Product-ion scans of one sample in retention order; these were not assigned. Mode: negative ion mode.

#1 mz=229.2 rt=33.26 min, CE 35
130.0 594
185.1 999

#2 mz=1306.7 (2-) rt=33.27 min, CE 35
496.4 93
582.5 72
624.4 281
1047.9 178
1079.6 290
1080.6 102
1180.6 139
1220.1 235
1228.7 196
1229.3 142
1277.1 295
1277.9 110
1286.0 999
1289.0 131
1289.9 295
1515.8 268
1516.8 103
1874.0 136
1875.0 82
1954.3 106
1970.9 596
1972.0 376

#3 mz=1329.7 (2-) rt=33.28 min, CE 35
963.2 179
1175.6 340
1182.4 173
1207.6 201
1232.6 486
1241.2 178
1266.3 162
1271.7 164
1280.6 154
1283.4 216
1284.8 241
1285.5 303
1287.0 166
1294.6 145
1298.0 599
1302.6 314
1307.4 999
1310.7 411
1311.8 190
1426.5 165
1542.7 332
1964.6 144

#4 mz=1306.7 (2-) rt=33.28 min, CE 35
624.4 349
1047.6 107
1048.2 104
1079.7 359
1080.6 98
1180.5 154
1211.5 94
1219.9 135
1228.7 148
1229.3 211
1277.0 351
1277.8 125
1285.9 999
1289.5 433
1290.3 181
1472.4 89
1515.9 254
1516.9 154
1874.0 149
1874.8 144
1971.0 602
1972.1 501

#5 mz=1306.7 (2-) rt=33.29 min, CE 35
496.3 81
624.5 256
642.5 97
722.4 59
992.5 58
1047.7 119
1079.7 346
1097.8 61
1180.3 77
1197.8 58
1219.9 157
1228.7 237
1276.7 199
1277.4 119
1285.7 893
1288.5 91
1289.4 303
1515.8 259
1874.0 260
1971.0 766
1981.2 999
1999.6 192

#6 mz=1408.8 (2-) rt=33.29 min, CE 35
703.5 270
926.1 234
1014.3 205
1069.6 357
1134.5 431
1275.1 307
1278.6 218
1307.2 216
1310.1 229
1310.9 153
1332.3 339
1387.2 999
1389.1 445
1391.2 152
1391.9 679
1494.8 155
1747.3 218
1917.0 150
1950.0 166
1962.5 336
1984.2 196
1994.4 185

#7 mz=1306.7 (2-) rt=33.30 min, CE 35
624.5 414
642.5 112
1048.0 245
1079.5 261
1080.6 195
1180.7 189
1220.1 216
1229.0 446
1229.7 124
1276.6 131
1277.6 493
1286.1 999
1286.8 430
1289.2 116
1290.0 375
1515.8 213
1516.8 190
1873.9 156
1875.0 206
1970.9 450
1972.0 770
1973.1 142

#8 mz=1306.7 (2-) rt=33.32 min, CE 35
624.4 380
1047.7 230
1079.6 333
1080.6 212
1180.8 191
1220.4 224
1229.0 452
1229.8 100
1277.1 356
1277.9 296
1286.1 999
1286.9 300
1289.5 311
1290.3 185
1515.8 286
1516.9 217
1874.0 203
1874.9 269
1955.0 102
1971.0 518
1972.0 594
1972.9 186

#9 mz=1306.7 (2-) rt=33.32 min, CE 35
582.5 64
624.0 67
624.6 220
642.5 125
997.7 67
1037.8 72
1047.6 126
1079.7 389
1180.2 63
1219.9 200
1228.7 315
1264.8 80
1276.5 164
1277.2 264
1285.8 755
1289.3 274
1515.9 466
1874.0 299
1935.2 194
1953.9 141
1971.0 999
1992.1 424

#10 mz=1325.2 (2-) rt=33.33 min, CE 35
674.5 64
1030.6 86
1058.7 54
1178.1 92
1219.7 53
1238.0 114
1270.1 66
1280.6 56
1293.5 183
1294.8 115
1300.5 115
1302.7 83
1306.9 103
1469.8 42
1507.8 75
1673.7 49
1862.0 63
1878.8 54
1899.4 999
1951.6 516
1969.5 77
1996.3 74

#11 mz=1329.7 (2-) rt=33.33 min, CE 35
883.8 48
936.1 54
1085.3 59
1143.5 40
1173.0 47
1265.0 57
1266.3 75
1276.5 115
1289.3 72
1290.8 98
1299.8 135
1301.0 105
1304.9 54
1310.4 59
1312.6 172
1942.3 84
1957.0 51
1969.8 999

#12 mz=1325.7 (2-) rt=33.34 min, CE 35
925.9 98
1117.8 81
1182.6 167
1192.2 79
1225.1 152
1258.4 90
1259.2 96
1286.0 351
1292.0 100
1293.9 144
1298.8 111
1301.2 211
1303.7 185
1304.8 268
1307.2 999
1308.0 218
1310.8 170
1470.1 95
1940.0 85
1965.5 84
1978.7 98
1998.6 138

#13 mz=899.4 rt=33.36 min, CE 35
383.4 138
494.4 456
495.4 74
512.4 786
592.3 232
767.5 43
785.5 86
837.3 84
838.4 74
847.6 52
855.4 270
863.6 47
864.4 55
865.4 140
869.1 160
878.0 87
881.4 999
882.5 312

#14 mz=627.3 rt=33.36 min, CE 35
383.3 105
494.4 719
495.4 177
512.3 263
592.4 267
609.3 999
610.4 52
612.0 93

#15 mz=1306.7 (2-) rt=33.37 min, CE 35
624.4 424
1047.9 239
1048.5 159
1079.6 377
1080.6 200
1180.5 190
1220.1 269
1220.8 185
1229.1 566
1277.6 467
1285.8 673
1286.4 999
1289.1 165
1289.8 379
1290.5 194
1515.8 261
1516.8 232
1874.1 249
1875.0 239
1971.0 692
1972.1 870
1973.1 203

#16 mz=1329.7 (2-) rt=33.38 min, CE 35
1171.2 192
1195.5 171
1200.6 90
1213.3 153
1254.2 126
1271.9 206
1278.1 78
1286.6 106
1290.5 186
1294.4 98
1299.5 300
1303.0 136
1308.6 289
1310.8 119
1312.5 573
1313.3 135
1314.0 87
1314.7 77
1647.5 138
1836.9 83
1928.7 999
1940.7 79

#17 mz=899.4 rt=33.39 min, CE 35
383.3 94
494.3 444
495.3 61
512.4 857
592.3 237
767.5 46
785.5 107
837.4 86
838.4 50
855.4 271
863.4 62
864.4 67
865.3 138
869.1 138
881.4 999
882.4 492

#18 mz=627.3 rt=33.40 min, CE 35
383.4 123
494.4 691
495.3 165
512.3 207
592.3 288
609.3 999
610.4 53
612.2 86

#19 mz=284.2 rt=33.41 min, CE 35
130.0 999
183.2 152
227.2 611
240.2 171

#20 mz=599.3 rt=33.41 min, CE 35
520.4 71
537.3 332
555.3 999

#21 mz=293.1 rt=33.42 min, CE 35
164.1 47
275.1 999

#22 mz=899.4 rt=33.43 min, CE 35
383.3 116
494.4 569
495.3 52
512.4 999
592.3 214
610.3 41
767.4 71
785.3 80
837.3 97
838.5 60
855.4 370
864.4 98
865.4 96
868.4 82
869.2 87
880.9 233
881.5 905
882.5 421

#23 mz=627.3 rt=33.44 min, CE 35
383.3 101
494.4 749
495.4 190
512.4 240
592.3 392
609.3 999
610.4 86
611.8 65

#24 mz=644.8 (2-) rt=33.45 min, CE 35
506.5 41
507.4 71
523.0 89
570.6 59
572.0 154
579.6 999
614.9 56
626.7 115
627.4 86
636.0 79
896.4 64

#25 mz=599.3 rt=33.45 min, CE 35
520.4 53
537.3 324
555.4 999

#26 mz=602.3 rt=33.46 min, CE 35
485.3 95
497.4 96
515.4 134
542.4 135
554.4 54
557.3 121
572.4 999
583.7 46
584.4 214

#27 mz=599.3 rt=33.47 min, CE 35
520.4 52
537.3 383
555.3 999

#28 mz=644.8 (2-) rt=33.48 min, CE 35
506.7 47
507.5 62
522.8 52
523.5 44
570.6 45
571.8 97
579.6 999
615.1 83
627.0 197
635.7 46
651.4 41
896.4 62

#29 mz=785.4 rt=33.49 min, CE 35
383.4 111
494.4 738
495.4 120
512.4 532
592.4 324
766.9 223
767.5 999

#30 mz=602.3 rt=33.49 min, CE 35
485.4 77
497.4 85
515.4 111
542.3 125
554.3 41
557.4 102
572.3 999
584.3 193

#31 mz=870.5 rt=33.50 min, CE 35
638.5 93
817.5 105
835.5 863
852.5 999
853.6 211

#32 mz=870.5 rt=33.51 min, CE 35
638.5 62
755.7 62
817.5 107
835.5 866
852.5 999
853.5 193

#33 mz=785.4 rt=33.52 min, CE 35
383.3 73
494.4 657
495.4 92
512.4 484
592.3 319
766.7 74
767.4 999

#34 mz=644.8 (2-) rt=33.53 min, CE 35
507.3 52
523.0 67
550.0 42
570.5 43
572.1 154
579.5 999
615.0 121
626.8 171
627.5 74
635.7 81
896.5 52

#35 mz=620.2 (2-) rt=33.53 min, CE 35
473.4 82
482.3 48
489.5 54
538.2 49
547.1 102
555.9 53
602.4 667
611.4 999
947.5 49

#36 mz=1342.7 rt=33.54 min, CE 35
1179.6 42
1197.7 58
1224.6 125
1241.6 179
1254.6 400
1268.5 202
1280.6 111
1298.6 999
1312.5 215
1323.7 84
1324.6 201

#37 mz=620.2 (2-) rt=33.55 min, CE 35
473.3 44
482.3 57
489.5 41
546.9 129
556.1 69
602.5 598
611.4 999
947.4 44

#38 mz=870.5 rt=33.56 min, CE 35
638.6 89
817.5 116
834.5 48
835.5 780
851.9 93
852.5 999
853.6 194

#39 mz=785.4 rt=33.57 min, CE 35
383.4 42
494.3 677
495.3 113
512.4 524
592.4 351
767.4 999

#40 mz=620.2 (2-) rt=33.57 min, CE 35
473.4 40
482.4 66
538.2 59
547.0 126
556.0 73
602.4 282
603.1 207
611.3 999
612.0 394
947.5 55

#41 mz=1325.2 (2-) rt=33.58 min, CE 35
674.4 43
1187.7 128
1276.3 41
1279.4 114
1285.4 168
1292.4 156
1294.3 294
1298.4 124
1301.3 528
1303.3 78
1307.3 999
1426.7 53
1444.7 118
1975.8 71
1990.2 185

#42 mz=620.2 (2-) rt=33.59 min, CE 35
473.3 43
482.5 70
547.0 166
556.0 45
602.5 559
611.4 999
947.3 48

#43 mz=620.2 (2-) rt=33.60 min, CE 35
473.5 45
482.4 57
547.1 97
602.5 373
603.5 65
611.5 999
947.4 41

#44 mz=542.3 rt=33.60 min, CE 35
242.2 118
326.2 42
383.3 118
393.4 47
413.3 999
437.3 211
455.3 359
480.4 119
494.4 68
512.3 325
524.4 370
533.4 67

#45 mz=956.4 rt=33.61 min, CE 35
471.2 57
520.3 77
648.4 121
666.4 108
710.4 106
877.5 110
894.4 668
895.4 131
912.5 999
921.2 88
922.4 67
924.9 54
938.4 437
939.5 527

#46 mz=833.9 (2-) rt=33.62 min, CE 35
724.4 44
754.7 324
761.0 254
769.7 873
810.6 165
813.2 48
816.3 50
819.2 999
1140.7 54
1237.8 47
1521.8 63

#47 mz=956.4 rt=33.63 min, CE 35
373.1 52
471.2 57
520.3 112
648.3 110
666.5 128
710.3 128
780.5 48
842.5 72
877.4 133
894.4 773
895.3 193
912.4 999
921.4 73
922.3 76
933.7 45
938.4 530
939.5 430

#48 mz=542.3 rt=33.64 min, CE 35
242.2 118
383.4 165
393.4 46
413.3 999
437.4 178
455.4 348
480.4 115
494.4 58
506.3 56
512.3 332
524.3 345
533.2 56

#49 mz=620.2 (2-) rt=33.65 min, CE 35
482.3 43
547.1 87
555.9 52
602.3 301
603.1 213
611.5 999
612.3 63

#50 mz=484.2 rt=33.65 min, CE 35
240.1 59
338.1 45
342.2 75
466.2 999

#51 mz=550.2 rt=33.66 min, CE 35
484.4 175
514.2 999

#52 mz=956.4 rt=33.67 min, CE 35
520.4 96
648.4 156
666.4 158
710.3 167
780.5 48
877.5 106
894.4 741
895.3 117
911.8 148
912.5 999
921.4 101
922.4 97
924.6 45
938.4 561
939.5 495

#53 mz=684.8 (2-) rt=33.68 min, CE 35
454.4 41
473.6 58
494.3 238
495.4 109
512.4 104
554.0 63
592.5 44
602.5 41
611.3 186
620.4 71
666.4 859
667.4 353
670.3 41
675.9 999
947.3 47
1076.3 66

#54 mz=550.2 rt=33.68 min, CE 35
484.4 157
514.3 999

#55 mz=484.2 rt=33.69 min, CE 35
240.1 77
338.2 52
342.3 110
350.3 52
466.3 999

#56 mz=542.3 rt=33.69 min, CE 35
242.1 148
383.4 124
393.3 47
413.3 999
437.3 198
455.3 351
480.4 95
494.3 53
512.4 316
524.4 363
533.4 54

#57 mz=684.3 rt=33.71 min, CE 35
383.4 46
454.3 52
473.3 48
494.3 353
495.3 55
512.4 129
553.8 67
592.4 65
611.4 98
666.5 999
675.8 388

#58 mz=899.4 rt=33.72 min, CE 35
383.4 113
494.3 447
495.4 247
512.3 842
513.4 409
592.3 210
593.3 134
785.5 79
786.6 54
837.5 58
838.4 132
855.5 243
856.5 173
863.7 47
864.6 123
865.5 149
866.5 87
869.5 54
870.4 49
881.5 819
882.5 999
883.5 215

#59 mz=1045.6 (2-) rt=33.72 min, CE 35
739.4 67
793.5 75
798.9 88
810.4 315
811.5 95
847.7 142
905.1 119
913.3 432
922.4 74
931.8 790
980.3 999
981.1 117
1027.9 221
1028.7 299
1262.8 317
1263.8 148
1620.8 75
1621.9 70
1717.9 536
1718.9 444
1719.8 72
1937.1 224

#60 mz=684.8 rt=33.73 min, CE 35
383.4 49
494.4 327
495.3 96
512.3 132
553.8 54
592.3 76
602.6 73
611.3 94
620.5 49
666.4 999
667.4 231
675.9 792

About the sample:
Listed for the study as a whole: food metagenome, blank sample
Acquired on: LTQ-FT (Thermo Fisher Scientific)
Sample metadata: food: Pork hum; organism: food metagenome
Study: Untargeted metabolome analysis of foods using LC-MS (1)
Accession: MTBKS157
